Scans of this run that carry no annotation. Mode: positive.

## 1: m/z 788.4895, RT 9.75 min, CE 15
mz	I(rel)
788.494	100
781.369	9
778.460	7
775.460	5
774.676	7
774.252	6
771.968	10
771.465	6
762.275	5
761.877	6
747.828	5
746.476	6
741.870	7
724.928	5
692.233	5
555.837	5
420.257	6
417.247	5
184.073	17
133.088	5
89.060	10

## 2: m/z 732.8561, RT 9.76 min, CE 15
mz	I(rel)
732.858	100
722.123	8
721.950	10
721.451	8
720.584	8
716.447	8
713.497	8
712.444	7
711.433	9
710.113	8
701.429	8
677.918	8
593.367	7
475.293	8
373.215	10
213.110	7
184.071	7
89.061	13

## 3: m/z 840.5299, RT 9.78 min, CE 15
mz	I(rel)
840.537	100
840.518	27
838.926	6
838.763	5
838.729	5
836.522	5
835.896	6
832.713	5
831.555	5
829.905	6
829.357	4
829.322	5
828.454	5
827.332	5
826.902	5
826.521	6
809.505	5
809.096	5
806.293	6
801.431	5
800.504	6
798.486	5
766.192	6
501.056	5
133.087	5

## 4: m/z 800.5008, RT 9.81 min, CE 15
mz	I(rel)
800.502	100
795.730	4
788.694	5
787.461	4
785.491	6
783.496	4
776.110	4
775.639	4
771.463	6
769.958	4
767.275	5
745.473	5
700.771	4
618.373	5
89.060	5

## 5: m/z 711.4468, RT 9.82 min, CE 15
mz	I(rel)
711.445	100
709.935	24
703.847	21
703.437	17
702.600	29
702.429	32
702.112	19
701.861	29
701.435	26
701.227	22
698.017	18
697.637	25
694.788	20
691.427	18
690.583	17
689.714	24
687.190	24
666.410	24
616.706	19
610.617	23
599.160	20
590.026	23
545.933	18
476.281	20
257.136	19
89.060	52

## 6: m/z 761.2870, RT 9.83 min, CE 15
mz	I(rel)
761.295	32
759.681	19
759.655	14
759.487	18
751.296	15
747.867	18
745.723	19
744.165	12
739.613	14
737.457	10
737.429	41
736.621	11
734.589	10
734.153	12
733.949	11
733.048	11
727.056	13
726.889	11
723.756	15
184.074	100

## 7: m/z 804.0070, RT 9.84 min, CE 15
mz	I(rel)
804.008	95
802.491	13
795.512	8
791.347	8
781.562	11
779.686	10
775.640	10
773.687	18
770.881	12
756.992	14
746.481	16
746.463	12
745.475	49
715.729	9
676.414	9
656.400	9
623.493	11
622.486	35
621.484	100
184.074	25
86.097	9

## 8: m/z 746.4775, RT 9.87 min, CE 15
mz	I(rel)
746.485	70
744.873	78
744.855	69
739.450	41
735.654	46
731.349	49
719.046	33
718.458	47
716.952	33
715.830	38
715.044	39
689.100	39
666.092	32
622.485	35
582.357	38
578.010	41
519.318	100
461.270	39
445.280	38
435.931	44
177.113	54
89.060	64

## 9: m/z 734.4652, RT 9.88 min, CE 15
mz	I(rel)
734.464	100
730.708	14
724.450	14
723.960	12
720.196	14
704.235	15
701.229	11
689.931	11
687.550	13
643.396	12
594.356	11
484.792	12
471.275	11
213.115	13
184.073	14
89.060	25
83.087	14

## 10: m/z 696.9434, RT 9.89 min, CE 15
mz	I(rel)
695.428	100
695.284	35
694.880	29
690.318	29
690.273	27
687.924	39
686.420	37
686.217	41
685.635	30
683.623	30
680.423	33
673.926	30
671.812	40
670.764	22
665.911	45
663.082	28
654.393	41
647.262	32
645.889	24
635.407	32
632.386	26
631.798	23
582.035	29
563.340	25
512.393	30
431.261	32
89.060	26

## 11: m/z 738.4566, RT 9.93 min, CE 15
mz	I(rel)
738.461	100
729.623	7
728.955	7
726.963	6
726.658	7
724.051	8
723.958	9
716.931	6
714.982	6
713.182	10
712.948	6
711.945	9
709.249	9
708.101	10
706.828	6
706.436	9
665.416	7
664.811	8
661.693	7
601.618	6
549.315	6
101.061	7
89.061	7

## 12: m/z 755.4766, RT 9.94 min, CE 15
mz	I(rel)
755.472	100
745.876	16
744.964	20
744.661	19
744.276	27
744.134	23
742.985	15
734.473	19
734.293	20
730.581	15
729.465	18
727.442	20
726.955	18
721.463	20
721.253	22
720.205	26
719.780	15
718.444	20
717.999	16
712.622	17
712.051	16
710.457	19
674.412	16
647.386	17
629.123	15
184.073	31
89.061	28

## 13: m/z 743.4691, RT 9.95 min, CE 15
mz	I(rel)
743.470	100
741.451	22
729.860	19
724.451	26
720.201	16
719.449	23
717.640	16
715.243	19
715.090	14
712.253	14
710.121	22
709.445	15
707.764	14
705.440	22
704.448	15
700.440	16
689.046	15
665.427	21
619.375	18
586.959	15
586.360	15
359.200	16
89.060	25

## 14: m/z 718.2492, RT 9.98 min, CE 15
mz	I(rel)
718.247	100
716.197	6
712.464	6
711.558	4
709.943	5
709.768	6
709.439	5
707.110	5
706.001	5
697.762	4
692.239	7
690.756	9
689.438	5
689.031	4
683.414	4
89.061	5

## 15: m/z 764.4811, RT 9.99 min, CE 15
mz	I(rel)
764.477	100
762.954	14
762.928	12
753.466	12
750.657	19
750.454	11
738.631	10
736.628	12
730.450	13
700.428	12
666.402	12
598.385	10
89.061	13

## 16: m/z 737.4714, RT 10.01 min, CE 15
mz	I(rel)
737.478	78
737.462	100
735.865	29
729.284	42
729.123	53
723.830	32
716.699	49
714.111	34
712.443	36
709.447	39
705.213	28
700.289	38
689.263	28
646.394	29
616.396	28
607.079	30
539.931	33
447.253	37
445.770	30
286.928	29
133.085	28
89.060	44

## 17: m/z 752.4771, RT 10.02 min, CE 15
mz	I(rel)
752.480	100
743.456	27
742.665	30
741.657	29
738.960	23
738.656	42
738.471	48
736.670	25
735.313	21
731.626	19
729.125	22
718.069	25
704.450	22
704.423	19
703.727	21
692.182	21
687.433	27
630.535	19
621.372	19
515.822	23
497.807	18
411.914	18
89.060	26

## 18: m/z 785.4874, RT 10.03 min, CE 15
mz	I(rel)
785.489	100
778.149	4
777.499	5
777.175	4
777.129	3
773.646	3
770.617	5
763.476	3
746.456	4
731.446	3
654.166	3
491.873	4
184.078	7
184.073	36
89.059	5
86.098	4

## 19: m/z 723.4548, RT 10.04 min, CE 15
mz	I(rel)
723.451	100
721.955	21
721.937	10
721.648	10
721.602	22
714.614	12
714.111	11
710.658	11
710.028	10
709.445	34
709.251	30
709.236	17
706.440	10
704.534	12
701.573	14
695.930	11
695.585	11
692.273	13
689.235	12
688.006	17
669.423	15
668.262	16
650.648	12
646.401	15
625.389	10
514.984	10
513.917	10
505.302	10
484.990	13
89.061	24

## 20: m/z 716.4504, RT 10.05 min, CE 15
mz	I(rel)
716.449	100
707.259	30
707.096	58
706.970	23
705.613	34
704.931	38
704.435	43
703.645	25
702.042	25
697.251	26
692.348	25
689.777	29
687.583	31
684.776	29
682.427	26
680.020	29
675.078	25
659.816	31
659.408	30
651.403	46
624.895	37
610.188	32
591.699	28
577.375	24
519.980	26
519.307	32
516.053	24
442.278	28
405.409	34
89.061	65

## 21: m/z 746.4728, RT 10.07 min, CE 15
mz	I(rel)
746.463	100
738.611	9
735.463	10
733.471	10
733.055	16
732.862	9
732.844	14
730.684	8
729.660	8
727.430	9
726.173	8
724.763	12
724.451	8
723.554	8
721.613	12
719.045	19
711.876	8
709.250	11
691.401	8
669.757	7
665.175	7
500.299	10
493.276	7
59.049	8

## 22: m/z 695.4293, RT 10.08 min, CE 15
mz	I(rel)
695.424	100
686.429	14
683.446	15
679.928	12
679.686	13
671.843	12
670.134	13
657.263	15
651.417	12
650.894	17
607.120	12
587.793	13
576.327	14
520.557	13
504.312	17
503.312	13
448.787	16
431.264	17
199.092	14
133.087	13
89.060	22

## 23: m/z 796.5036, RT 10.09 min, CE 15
mz	I(rel)
796.509	100
794.972	11
794.896	13
785.486	21
782.690	12
782.494	12
778.973	13
774.474	12
767.675	11
760.462	10
760.152	11
753.630	13
730.275	11
711.891	13
703.855	11
665.424	10
658.571	11
617.070	10
609.801	10
519.321	9
89.060	12

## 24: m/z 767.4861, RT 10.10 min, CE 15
mz	I(rel)
767.482	100
765.814	5
758.459	6
756.919	7
752.715	5
749.467	5
747.872	5
747.114	5
741.301	5
738.958	7
731.613	5
727.695	7
720.440	5
715.451	5
711.674	6
693.700	6
580.199	5
577.375	5
437.265	4
431.924	9
89.062	5

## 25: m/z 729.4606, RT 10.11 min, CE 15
mz	I(rel)
729.454	100
725.444	5
719.941	5
718.716	4
713.800	4
712.668	5
702.616	4
702.394	6
701.936	4
690.189	5
687.938	4
686.688	7
684.138	5
681.094	6
671.081	5
661.478	7
658.190	4
616.174	6
521.981	4
479.798	5
462.271	5
164.111	5
133.088	8
89.060	10

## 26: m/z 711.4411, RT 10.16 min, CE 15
mz	I(rel)
711.449	100
707.210	33
707.120	43
705.390	32
702.764	37
701.600	31
700.833	44
700.427	41
699.773	39
698.035	45
697.866	35
697.418	33
695.615	63
695.407	40
694.445	39
694.418	31
669.785	38
666.072	47
656.916	73
653.614	32
622.876	42
592.373	53
591.380	42
519.818	40
514.312	35
460.297	31
425.924	33
415.268	41
389.214	32
89.060	57

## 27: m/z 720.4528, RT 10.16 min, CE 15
mz	I(rel)
720.454	100
717.210	35
709.611	28
709.596	33
706.937	54
701.771	29
700.098	28
697.586	37
692.928	48
692.427	31
690.552	49
690.115	34
688.434	31
686.829	28
678.792	52
673.579	28
669.427	35
668.348	33
593.380	30
556.333	32
554.366	35
486.460	30
445.276	31
89.060	76

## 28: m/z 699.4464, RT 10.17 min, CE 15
mz	I(rel)
699.442	100
694.575	16
691.687	14
688.448	17
687.934	17
687.752	20
682.408	21
680.429	17
679.928	15
679.431	16
675.249	26
668.081	16
665.401	15
643.252	20
639.634	14
636.566	17
633.205	16
628.767	17
623.672	23
621.877	16
615.371	17
610.383	19
548.014	19
519.729	14
518.819	14
411.249	21
387.244	28
179.119	17

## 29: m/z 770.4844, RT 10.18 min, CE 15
mz	I(rel)
770.490	39
770.477	100
768.979	10
759.462	8
759.127	6
759.083	11
758.878	9
757.111	7
756.467	7
753.225	8
752.981	7
750.874	7
744.125	8
738.866	10
724.114	7
714.785	6
706.437	7
695.099	8
676.788	9
641.399	7
635.040	7
571.758	6
556.848	7
453.276	6
398.233	10
89.060	6

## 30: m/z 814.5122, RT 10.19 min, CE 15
mz	I(rel)
814.522	33
814.504	100
812.767	13
812.523	6
804.205	7
803.472	6
800.249	6
791.490	6
788.305	9
785.493	6
783.484	7
779.478	9
777.275	11
759.463	6
751.145	6
744.890	7
723.796	8
719.086	8
638.053	6
581.180	8
543.009	6
484.899	7
477.297	6
253.153	6
89.060	8

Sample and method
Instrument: Waters SYNAPT G2-S
